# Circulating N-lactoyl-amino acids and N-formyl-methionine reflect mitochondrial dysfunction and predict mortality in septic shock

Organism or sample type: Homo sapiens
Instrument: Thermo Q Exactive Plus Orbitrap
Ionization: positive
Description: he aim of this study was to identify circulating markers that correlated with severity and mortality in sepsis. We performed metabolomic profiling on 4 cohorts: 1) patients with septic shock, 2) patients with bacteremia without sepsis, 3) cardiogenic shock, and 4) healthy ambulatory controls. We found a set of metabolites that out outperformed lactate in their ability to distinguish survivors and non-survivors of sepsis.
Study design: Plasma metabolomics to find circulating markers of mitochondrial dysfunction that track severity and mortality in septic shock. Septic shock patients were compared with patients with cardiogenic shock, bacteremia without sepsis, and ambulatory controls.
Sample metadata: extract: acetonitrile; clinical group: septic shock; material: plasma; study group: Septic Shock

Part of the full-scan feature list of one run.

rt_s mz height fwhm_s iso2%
338 512.739 8.8e4 6 -
339 477.263 1.3e6 5 -
339 370.230 8.0e5 5 -
339 232.842 7.4e5 10 -
339 276.831 6.1e5 9 -
339 210.122 5.9e5 5 -
339 178.951 4.8e5 6 -
339 391.931 3.7e5 5 -
339 203.175 3.6e5 12 -
339 340.055 3.3e5 6 -
339 412.764 3.0e5 9 -
339 258.118 1.6e5 6 -
339 317.003 1.0e5 6 -
339 295.952 8.8e4 5 -
339 176.953 8.0e4 7 -
340 314.787 7.5e5 9 -
340 293.954 5.5e5 6 -
340 86.096 2.2e5 5 -
340 331.910 2.0e5 5 -
340 207.917 1.9e5 5 -
340 370.753 1.6e5 6 -
340 278.830 1.5e5 8 -
341 374.284 1.3e6 5 -
341 242.079 1.1e6 6 -
341 74.060 1.1e6 7 -
341 341.330 7.8e5 5 -
341 233.933 6.1e5 6 -
341 355.011 5.8e5 6 -
341 170.058 4.1e5 7 -
341 222.940 3.6e5 5 -
341 246.237 3.4e5 6 -
341 392.967 3.0e5 6 -
341 234.840 2.5e5 8 -
341 229.118 1.8e5 6 -
341 433.845 1.1e5 5 -
342 170.092 9.8e5 14 -
342 172.166 7.4e5 6 -
342 145.049 7.3e5 4 -
342 118.086 4.6e5 5 -
342 111.148 2.7e5 5 -
342 124.087 1.9e5 14 -
342 103.039 1.5e5 5 -
342 85.028 1.1e5 5 -
342 256.300 9.9e4 28 -
342 91.054 8.9e4 8 -
344 180.003 1.3e6 4 -
344 144.048 1.2e6 5 -
344 147.121 8.0e5 5 -
344 229.155 5.2e5 6 -
344 83.060 3.5e5 5 -
344 241.154 2.6e5 4 -
344 123.055 1.1e5 7 -
344 111.055 9.6e4 11 -
345 382.949 1.3e6 3 -
345 76.039 1.2e6 5 -
345 135.977 1.2e6 3 -
345 146.926 1.1e6 3 -
345 266.923 1.1e6 3 -
345 137.984 1.0e6 3 -
345 184.094 1.0e6 5 -
345 122.964 7.4e5 5 -
345 182.058 6.9e5 6 -
345 173.030 5.8e5 3 -
345 125.021 4.1e5 6 -
345 244.960 3.3e5 7 -
345 192.074 3.2e5 15 -
346 307.970 1.4e6 5 -
346 202.006 1.2e6 5 -
346 241.998 1.2e6 5 -
346 204.013 1.1e6 5 -
346 244.006 1.0e6 5 -
346 554.942 9.5e5 6 -
346 134.019 7.6e5 6 -
346 299.983 7.1e5 5 -
346 137.029 6.7e5 7 -
346 301.990 6.3e5 6 -
346 464.952 6.1e5 5 -
346 291.127 5.6e5 5 -
346 246.032 4.9e5 5 -
346 328.035 4.6e5 7 -
346 628.958 3.7e5 7 -
347 368.019 1.3e6 6 -
347 612.984 1.3e6 8 -
347 366.012 1.3e6 6 -
347 530.018 1.1e6 6 -
347 309.977 1.1e6 5 -
347 532.025 1.0e6 6 -
347 694.987 9.3e5 7 -
347 391.980 8.0e5 5 -
347 389.973 7.6e5 5 -
347 612.021 7.4e5 6 -
347 553.979 6.8e5 5 -
347 636.945 6.5e5 7 -
347 546.955 5.9e5 6 -
347 257.143 5.7e5 5 -
347 555.985 5.3e5 5 -
347 696.030 5.3e5 5 -
347 473.983 5.0e5 6 -
347 471.976 4.9e5 5 -
347 635.981 4.8e5 6 -
347 105.027 4.6e5 14 -
347 105.004 4.6e5 13 -
347 104.986 4.1e5 23 -
347 298.025 4.1e5 7 -
347 694.024 3.7e5 7 -
347 800.951 3.7e5 6 -
347 637.988 3.3e5 6 -
347 269.143 3.3e5 18 -
347 308.108 3.1e5 5 -
347 763.943 2.5e5 5 -
347 778.033 2.5e5 6 -
347 717.984 2.4e5 7 -
347 104.982 2.4e5 10 -
347 858.992 2.3e5 8 -
347 301.035 2.3e5 9 -
347 882.954 2.3e5 8 -
347 964.958 2.2e5 5 -
348 418.989 8.6e5 15 -
348 614.027 7.7e5 6 -
348 650.494 7.7e5 13 -
348 135.003 6.8e5 33 -
348 776.990 6.0e5 6 -
348 732.497 5.6e5 9 -
348 582.994 4.5e5 15 -
348 718.947 4.2e5 7 -
348 669.959 3.9e5 6 -
348 299.009 3.9e5 13 -
348 855.500 3.5e5 9 -
348 710.961 3.4e5 6 -
348 272.006 3.3e5 31 -
348 681.940 3.2e5 6 -
348 244.954 3.1e5 21 -
348 914.902 2.6e5 6 -
348 587.475 2.4e5 5 -
348 747.001 1.5e5 8 -
349 772.997 1.3e6 7 -
349 527.489 1.2e6 10 -
349 609.492 1.2e6 9 -
349 580.472 1.0e6 7 -
349 855.000 9.7e5 6 -
349 336.986 9.3e5 18 -
349 485.986 9.1e5 8 -
349 796.958 8.7e5 11 -
349 75.444 8.2e5 11 -
349 837.960 8.2e5 8 -
349 575.976 8.0e5 6 -
349 785.478 5.8e5 8 -
349 896.001 5.4e5 9 -
349 960.965 5.1e5 7 -
349 802.019 4.5e5 8 -
349 931.941 4.4e5 9 -
349 622.976 4.3e5 6 -
349 756.458 4.2e5 8 -
349 84.556 4.2e5 10 -
349 534.975 4.2e5 10 -
349 978.003 3.8e5 8 -
349 78.107 3.8e5 13 -
349 751.962 3.7e5 7 -
349 698.980 3.7e5 5 -
349 587.957 3.6e5 6 -
349 616.978 3.2e5 8 -
349 657.978 3.1e5 7 -
349 615.912 3.1e5 7 -
349 704.979 3.0e5 5 -
349 792.963 2.9e5 8 -
349 739.982 2.4e5 5 -
349 884.020 2.4e5 5 -
349 93.667 2.1e5 6 -
349 356.913 1.4e5 7 -
350 662.474 7.4e5 8 -
350 691.496 7.3e5 9 -
350 744.477 5.9e5 8 -
350 907.983 5.4e5 8 -
350 878.961 4.9e5 9 -
350 720.015 4.8e5 10 -
350 826.480 4.8e5 11 -
350 638.011 3.1e5 15 -
350 786.983 2.3e5 5 -
352 755.956 1.0e6 8 -
352 825.979 1.0e6 9 -
352 813.998 8.1e5 8 -
352 90.977 7.7e5 32 -
352 87.977 7.4e5 33 -
352 350.984 6.9e5 8 -
352 267.110 6.6e5 8 -
352 333.139 6.4e5 7 -
352 105.029 5.4e5 10 -
352 919.962 5.2e5 15 -
352 937.002 4.1e5 6 -
352 867.480 3.7e5 8 -
352 255.986 2.8e5 13 -
352 902.922 2.5e5 6 -
352 745.623 2.0e5 29 -
352 87.749 1.9e5 29 -
352 498.969 1.7e5 7 -
353 371.020 6.0e5 8 -
353 104.980 5.8e5 9 -
353 745.999 5.8e5 8 -
353 716.977 5.1e5 7 -
353 734.018 4.5e5 8 -
